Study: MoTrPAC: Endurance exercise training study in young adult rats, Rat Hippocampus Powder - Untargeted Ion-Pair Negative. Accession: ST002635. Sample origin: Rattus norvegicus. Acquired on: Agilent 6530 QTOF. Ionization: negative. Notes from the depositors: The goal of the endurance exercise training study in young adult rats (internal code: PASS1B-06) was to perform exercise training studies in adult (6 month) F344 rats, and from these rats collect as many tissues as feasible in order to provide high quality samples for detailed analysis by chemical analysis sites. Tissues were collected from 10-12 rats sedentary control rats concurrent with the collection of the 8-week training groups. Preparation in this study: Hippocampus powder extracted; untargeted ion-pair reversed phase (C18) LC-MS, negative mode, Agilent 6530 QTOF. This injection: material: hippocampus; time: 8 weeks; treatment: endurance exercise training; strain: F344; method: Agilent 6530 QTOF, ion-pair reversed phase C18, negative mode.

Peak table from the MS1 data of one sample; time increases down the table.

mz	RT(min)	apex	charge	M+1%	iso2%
607.198	1.41	1.0e3	-	-	-
422.051	1.43	4.4e3	-	-	-
1018.223	1.43	4.1e3	1	34	-
1060.270	1.43	3.5e3	1	30	-
78.960	1.43	3.4e3	-	-	-
835.157	1.43	3.3e3	-	-	-
694.140	1.43	3.2e3	-	-	-
1050.319	1.43	3.1e3	-	-	-
553.119	1.43	3.0e3	-	-	-
1008.274	1.43	2.8e3	-	-	-
617.147	1.43	2.4e3	-	-	-
889.235	1.43	2.2e3	1	31	-
1159.241	1.43	2.2e3	-	-	-
1030.256	1.43	2.1e3	-	-	-
1191.337	1.43	1.8e3	-	-	-
847.192	1.43	1.8e3	-	-	-
689.212	1.43	1.5e3	1	29	-
566.163	1.43	1.4e3	-	-	-
931.280	1.43	1.3e3	-	-	-
774.140	1.43	1.2e3	-	-	-
873.112	1.43	1.2e3	-	-	-
820.279	1.43	1.1e3	-	-	-
1072.303	1.43	1.1e3	-	-	-
899.186	1.45	3.0e3	-	-	-
758.167	1.45	2.8e3	-	-	-
506.144	1.45	2.3e3	-	-	-
1082.250	1.45	1.9e3	-	-	-
998.161	1.45	1.8e3	-	-	-
1056.177	1.45	1.7e3	-	-	-
976.175	1.45	1.7e3	-	-	-
563.069	1.45	1.6e3	-	-	-
957.205	1.45	1.4e3	-	-	-
857.141	1.45	1.4e3	-	-	-
937.140	1.45	1.3e3	-	-	-
941.233	1.45	1.1e3	-	-	-
988.206	1.45	1.1e3	-	-	-
800.215	1.45	1.0e3	-	-	-
303.013	1.46	3.6e3	-	-	-
1040.206	1.46	3.1e3	1	26	-
606.120	1.46	2.7e3	1	45	-
982.994	1.46	2.0e3	-	-	-
1181.224	1.46	1.9e3	1	32	-
830.228	1.46	1.7e3	-	-	-
1139.175	1.46	1.4e3	-	-	-
1062.184	1.46	1.3e3	-	-	-
1197.198	1.46	1.3e3	-	-	-
1078.155	1.46	1.3e3	-	-	-
732.091	1.46	1.2e3	-	-	-
1117.193	1.46	1.2e3	-	-	-
1020.137	1.46	1.1e3	-	-	-
627.098	1.48	4.3e3	-	-	-
1112.266	1.48	2.2e3	-	-	-
318.987	1.48	1.7e3	-	-	-
486.080	1.48	1.5e3	-	-	-
173.009	1.48	1.5e3	-	-	-
846.108	1.48	1.4e3	-	-	-
1134.248	1.48	1.3e3	-	-	-
973.168	1.48	1.2e3	-	-	-
669.146	1.48	1.2e3	-	-	-
59.015	1.48	1.2e3	-	-	-
746.135	1.50	3.8e3	1	22	-
314.029	1.50	3.0e3	-	-	-
971.249	1.50	2.6e3	-	-	-
174.041	1.50	2.5e3	-	-	-
955.971	1.50	1.5e3	-	-	-
1130.154	1.50	1.5e3	1	53	-
826.135	1.50	1.4e3	-	-	-
1106.076	1.50	1.3e3	-	-	-
497.094	1.50	1.2e3	-	-	-
116.072	1.50	1.1e3	-	-	-
1150.215	1.50	1.0e3	-	-	-
1066.124	1.51	3.1e3	-	-	-
967.154	1.51	2.1e3	-	-	-
1150.123	1.51	1.1e3	-	-	-
989.136	1.51	1.0e3	-	-	-
844.107	1.51	1.0e3	-	-	-
784.089	1.53	3.5e3	-	-	-
1092.202	1.53	3.3e3	1	30	-
925.106	1.53	3.1e3	-	-	-
947.088	1.53	2.5e3	1	27	23
1108.172	1.53	2.1e3	-	-	-
1114.182	1.53	1.4e3	-	-	-
910.138	1.53	1.2e3	-	-	-
1148.121	1.53	1.1e3	-	-	-
1152.133	1.53	1.0e3	-	-	-
1126.138	1.53	1.0e3	-	-	-
1169.192	1.55	4.0e3	1	30	-
951.183	1.55	2.8e3	-	-	-
643.069	1.55	2.4e3	-	-	-
810.165	1.55	2.2e3	-	-	-
282.033	1.55	1.2e3	-	-	-
867.090	1.56	4.3e3	-	-	-
1191.174	1.56	4.3e3	1	28	-
1187.079	1.56	2.1e3	-	-	-
1030.090	1.56	2.1e3	1	26	-
802.057	1.56	1.4e3	-	-	-
1084.092	1.56	1.2e3	-	-	-
1067.127	1.56	1.0e3	-	-	-
704.088	1.58	4.5e3	-	-	-
986.126	1.58	3.6e3	-	-	-
883.060	1.58	2.8e3	-	-	-
239.938	1.58	2.8e3	-	-	-
1165.096	1.58	2.6e3	-	-	-
1088.108	1.58	2.4e3	-	-	-
1046.058	1.58	2.3e3	-	-	-
1024.076	1.58	2.1e3	1	41	-
926.108	1.58	1.1e3	1	70	-
901.027	1.58	1.0e3	-	-	-
1104.076	1.58	1.0e3	-	-	-
963.059	1.58	1.0e3	-	-	-
1149.126	1.60	3.6e3	-	-	-
1008.109	1.60	3.4e3	1	35	-
601.021	1.60	2.6e3	1	23	-
1127.145	1.60	2.5e3	1	36	-
1171.109	1.60	2.0e3	1	34	-
1110.088	1.60	1.6e3	-	-	-
1051.161	1.60	1.4e3	-	-	-
943.075	1.60	1.4e3	-	-	-
1193.092	1.60	1.1e3	-	-	-
1126.058	1.60	1.1e3	-	-	-
824.041	1.60	1.0e3	-	-	-
665.050	1.60	1.0e3	-	-	-
726.070	1.61	3.2e3	-	-	-
931.118	1.61	2.6e3	-	-	-
889.072	1.61	2.1e3	-	-	-
1046.065	1.61	2.0e3	1	32	-
1072.137	1.61	2.0e3	1	39	-
806.069	1.61	1.9e3	-	-	-
481.987	1.61	1.5e3	-	-	-
618.988	1.61	1.2e3	-	-	-
965.059	1.61	1.2e3	-	-	-
661.039	1.61	1.1e3	-	-	-
1188.084	1.61	1.0e3	1	61	-
1042.045	1.61	1.0e3	-	-	-
585.051	1.63	3.6e3	-	-	-
742.040	1.63	2.9e3	-	-	-
764.024	1.63	2.1e3	-	-	-
466.014	1.63	2.1e3	-	-	-
1068.043	1.63	2.0e3	-	-	-
790.099	1.63	1.6e3	-	-	-
1062.027	1.63	1.2e3	-	-	-
649.080	1.63	1.1e3	-	-	-
611.144	1.63	1.1e3	-	-	-
781.991	1.63	1.1e3	-	-	-
803.978	1.63	1.0e3	-	-	-
953.102	1.63	1.0e3	-	-	-
460.005	1.65	2.9e3	-	-	-
623.004	1.65	2.2e3	-	-	-
927.023	1.65	1.7e3	-	-	-
949.003	1.65	1.1e3	-	-	-
477.970	1.65	1.0e3	-	-	-
828.053	1.65	1.0e3	-	-	-
1144.024	1.65	9.9e2	-	-	-
383.097	1.66	3.3e3	-	-	-
905.041	1.66	2.7e3	1	30	-
748.052	1.66	2.5e3	-	-	-
770.032	1.66	1.5e3	-	-	-
911.055	1.66	1.3e3	-	-	-
1052.071	1.66	1.2e3	-	-	-
801.975	1.66	1.2e3	-	-	-
1084.011	1.66	1.0e3	-	-	-
607.034	1.68	1.9e3	-	-	-
1090.025	1.68	1.4e3	-	-	-
969.071	1.68	1.3e3	-	-	-
942.994	1.68	1.1e3	-	-	-
1132.068	1.68	1.1e3	-	-	-
786.005	1.70	1.9e3	-	-	-
1112.005	1.70	1.1e3	-	-	-
111.020	1.76	2.5e3	-	-	-
481.994	1.76	1.2e3	-	-	-
375.136	1.78	1.4e3	-	-	-
148.044	1.79	2.8e3	-	-	-
243.062	1.79	1.8e3	-	-	-
563.996	1.79	1.2e3	-	-	-
491.017	1.79	1.1e3	-	-	-
233.022	1.79	1.0e3	-	-	-
230.047	1.81	2.3e3	-	-	-
641.069	1.81	1.0e3	-	-	-
319.077	1.83	1.7e3	-	-	-
488.010	1.83	1.2e3	-	-	-
559.068	1.83	1.0e3	-	-	-
470.039	1.84	2.4e3	-	-	-
552.040	1.84	1.2e3	-	-	-
141.017	1.88	1.7e3	-	-	-
143.992	1.89	1.5e3	-	-	-
381.008	1.91	1.4e3	-	-	-
194.906	1.93	1.1e3	-	-	-
632.953	1.94	1.3e3	-	-	-
456.997	1.94	1.2e3	-	-	-
558.970	1.94	1.1e3	-	-	-
158.939	1.96	1.3e3	-	-	-
375.022	1.98	1.2e3	-	-	-
397.006	1.99	3.1e3	-	-	-
533.042	2.01	1.6e3	-	-	-
220.009	2.01	1.6e3	-	-	-
566.991	2.01	1.1e3	-	-	-
592.941	2.01	1.1e3	-	-	-
299.007	2.01	9.9e2	-	-	-
480.986	2.03	2.0e3	-	-	-
490.963	2.03	1.8e3	-	-	-
539.001	2.03	1.6e3	-	-	-
621.000	2.03	1.5e3	-	-	-
315.004	2.03	1.4e3	-	-	-
414.979	2.03	1.3e3	-	-	-
293.052	2.04	2.3e3	-	-	-
451.044	2.04	2.1e3	-	-	-
479.007	2.04	1.8e3	-	-	-
474.968	2.04	1.3e3	-	-	-
374.993	2.04	1.3e3	-	-	-
321.019	2.04	1.2e3	-	-	-
416.976	2.04	1.2e3	-	-	-
672.941	2.04	1.1e3	-	-	-
756.955	2.04	1.0e3	-	-	-
720.973	2.04	1.0e3	-	-	-
463.012	2.06	2.2e3	-	-	-
638.974	2.06	1.8e3	-	-	-
572.970	2.06	1.7e3	-	-	-
498.982	2.06	1.5e3	-	-	-
496.978	2.06	1.4e3	-	-	-
545.017	2.06	1.3e3	-	-	-
492.956	2.06	1.2e3	-	-	-
722.971	2.06	1.1e3	-	-	-
556.972	2.08	2.3e3	-	-	-
656.954	2.08	1.2e3	-	-	-
561.013	2.08	1.2e3	-	-	-
516.959	2.08	1.1e3	-	-	-
725.014	2.08	1.0e3	-	-	-
1038.934	2.09	1.7e3	1	37	-
562.987	2.09	1.5e3	-	-	-
420.058	2.13	1.7e3	-	-	-
442.041	2.13	1.1e3	-	-	-
982.020	2.14	1.4e3	-	-	-
546.038	2.14	1.1e3	-	-	-
338.056	2.14	1.0e3	-	-	-
250.952	2.16	1.4e3	-	-	-
236.003	2.16	1.3e3	-	-	-
610.084	2.16	1.3e3	-	-	-
383.127	2.18	2.1e3	-	-	-
530.185	2.18	1.9e3	-	-	-
573.135	2.18	1.5e3	-	-	-
612.189	2.18	1.4e3	-	-	-
459.117	2.18	1.3e3	-	-	-
621.129	2.18	1.3e3	-	-	-
405.104	2.18	1.2e3	-	-	-
509.106	2.18	1.0e3	-	-	-
486.221	2.19	2.3e3	-	-	-
562.205	2.19	2.1e3	-	-	-
409.129	2.19	2.1e3	-	-	-
491.133	2.19	2.0e3	-	-	-
518.246	2.19	1.6e3	-	-	-
480.203	2.19	1.6e3	-	-	-
497.152	2.19	1.5e3	-	-	-
536.204	2.19	1.4e3	-	-	-
458.105	2.19	1.1e3	-	-	-
683.260	2.19	1.0e3	-	-	-
333.143	2.21	2.2e3	-	-	-
568.226	2.21	1.9e3	-	-	-
580.167	2.21	1.6e3	-	-	-
599.142	2.21	1.3e3	-	-	-
513.116	2.23	1.2e3	-	-	-
634.062	2.24	9.9e2	-	-	-
452.083	2.26	2.1e3	-	-	-
470.056	2.26	1.9e3	-	-	-
534.085	2.28	2.1e3	-	-	-
710.042	2.28	1.2e3	-	-	-
610.073	2.28	1.1e3	-	-	-
616.091	2.28	1.1e3	-	-	-
1033.982	2.28	1.0e3	-	-	-
550.055	2.28	1.0e3	-	-	-
528.065	2.29	1.8e3	-	-	-
628.043	2.29	1.7e3	-	-	-
554.056	2.29	1.1e3	-	-	-
983.006	2.29	1.1e3	-	-	-
623.132	2.31	2.0e3	-	-	-
523.157	2.33	3.2e3	-	-	-
424.137	2.34	2.8e3	-	-	-
576.157	2.34	1.7e3	-	-	-
459.125	2.34	1.6e3	-	-	-
288.077	2.34	1.4e3	-	-	-
682.253	2.34	1.2e3	-	-	-
465.146	2.34	1.0e3	-	-	-
430.077	2.36	2.7e3	1	31	50
494.107	2.36	2.2e3	-	-	-
529.178	2.36	2.1e3	-	-	-
541.128	2.36	1.9e3	-	-	-
694.205	2.36	1.8e3	-	-	-
412.113	2.36	1.6e3	-	-	-
110.025	2.36	1.6e3	-	-	-
530.197	2.36	1.6e3	-	-	-
665.159	2.36	1.4e3	-	-	-
747.305	2.36	1.4e3	-	-	-
645.171	2.36	1.4e3	-	-	-
696.202	2.36	1.3e3	-	-	-
588.111	2.36	1.2e3	-	-	-
517.139	2.36	1.2e3	-	-	-
606.179	2.36	1.1e3	-	-	-
722.268	2.36	1.0e3	-	-	-
625.201	2.38	3.9e3	1	36	-
512.227	2.38	3.7e3	1	35	-
402.159	2.38	3.3e3	-	-	-
130.088	2.38	3.2e3	-	-	-
714.246	2.38	2.8e3	-	-	-
589.320	2.38	2.7e3	-	-	-
447.172	2.38	2.6e3	-	-	-
289.184	2.38	2.4e3	-	-	-
558.164	2.38	2.3e3	-	-	-
665.303	2.38	2.3e3	1	38	-
448.193	2.38	1.8e3	-	-	-
543.199	2.38	1.8e3	-	-	-
716.244	2.38	1.8e3	1	55	-
707.204	2.38	1.5e3	-	-	-
778.278	2.38	1.5e3	-	-	-
595.338	2.38	1.4e3	-	-	-
701.093	2.38	1.4e3	-	-	-
683.274	2.38	1.4e3	-	-	-
681.140	2.38	1.3e3	-	-	-
849.351	2.38	1.3e3	-	-	-
569.185	2.38	1.3e3	-	-	-
753.326	2.38	1.3e3	-	-	-
618.222	2.38	1.2e3	-	-	-
640.166	2.38	1.1e3	-	-	-
980.297	2.38	1.1e3	-	-	-
854.181	2.38	1.1e3	-	-	-
377.122	2.38	1.0e3	-	-	-
430.224	2.39	4.0e3	-	-	-
518.246	2.39	3.8e3	1	24	-
359.150	2.39	3.6e3	-	-	-
631.220	2.39	3.3e3	-	-	-
441.153	2.39	3.2e3	1	22	-
702.293	2.39	3.2e3	1	31	-
643.174	2.39	2.9e3	-	-	-
696.273	2.39	2.7e3	1	47	-
365.169	2.39	2.7e3	-	-	-
555.236	2.39	2.5e3	-	-	-
567.191	2.39	2.3e3	-	-	-
563.169	2.39	2.1e3	-	-	-
671.323	2.39	2.1e3	-	-	-
442.262	2.39	2.1e3	-	-	-
583.298	2.39	2.0e3	-	-	-
212.091	2.39	2.0e3	-	-	-
600.250	2.39	1.9e3	-	-	-
796.249	2.39	1.9e3	-	-	-
612.201	2.39	1.9e3	-	-	-
536.219	2.39	1.8e3	-	-	-
559.165	2.39	1.7e3	-	-	-
720.265	2.39	1.6e3	-	-	-
676.233	2.39	1.6e3	-	-	-
707.110	2.39	1.5e3	-	-	-
523.055	2.39	1.5e3	-	-	-
708.312	2.39	1.4e3	-	-	-
718.255	2.39	1.4e3	-	-	-
524.268	2.39	1.3e3	-	-	-
729.183	2.39	1.3e3	-	-	-
637.237	2.39	1.3e3	-	-	-
646.177	2.39	1.2e3	-	-	-
784.296	2.39	1.2e3	-	-	-
543.125	2.39	1.2e3	-	-	-
676.135	2.39	1.2e3	-	-	-
855.369	2.39	1.1e3	-	-	-
436.097	2.39	1.0e3	-	-	-
454.216	2.39	1.0e3	-	-	-
873.341	2.39	1.0e3	-	-	-
614.202	2.39	1.0e3	-	-	-
833.233	2.39	1.0e3	-	-	-
867.323	2.39	1.0e3	-	-	-
478.142	2.41	3.9e3	1	21	-
572.100	2.41	2.8e3	-	-	-
594.230	2.41	2.3e3	-	-	-
132.924	2.41	1.7e3	-	-	-
649.193	2.41	1.6e3	-	-	-
564.179	2.41	1.6e3	-	-	-
674.137	2.41	1.5e3	-	-	-
617.113	2.41	1.4e3	-	-	-
699.117	2.41	1.4e3	-	-	-
809.250	2.41	1.3e3	-	-	-
500.127	2.41	1.3e3	-	-	-
827.221	2.41	1.2e3	-	-	-
744.190	2.41	1.2e3	-	-	-
705.133	2.41	1.2e3	-	-	-
725.176	2.41	1.1e3	-	-	-
583.152	2.41	1.1e3	-	-	-
670.215	2.41	1.1e3	-	-	-
611.173	2.41	1.1e3	-	-	-
215.065	2.41	1.1e3	-	-	-
734.219	2.41	1.1e3	-	-	-
663.153	2.41	1.0e3	-	-	-
505.081	2.41	9.9e2	-	-	-
512.080	2.43	2.5e3	-	-	-
662.187	2.43	2.3e3	-	-	-
360.999	2.43	2.1e3	-	-	-
647.182	2.43	2.1e3	-	-	-
776.210	2.43	1.4e3	-	-	-
781.116	2.43	1.3e3	-	-	-
727.171	2.43	1.1e3	-	-	-
492.095	2.43	1.1e3	-	-	-
807.179	2.43	1.0e3	-	-	-
130.944	2.44	3.9e3	-	-	-
543.051	2.44	2.6e3	-	-	-
591.114	2.44	2.1e3	-	-	-
490.098	2.44	1.8e3	-	-	-
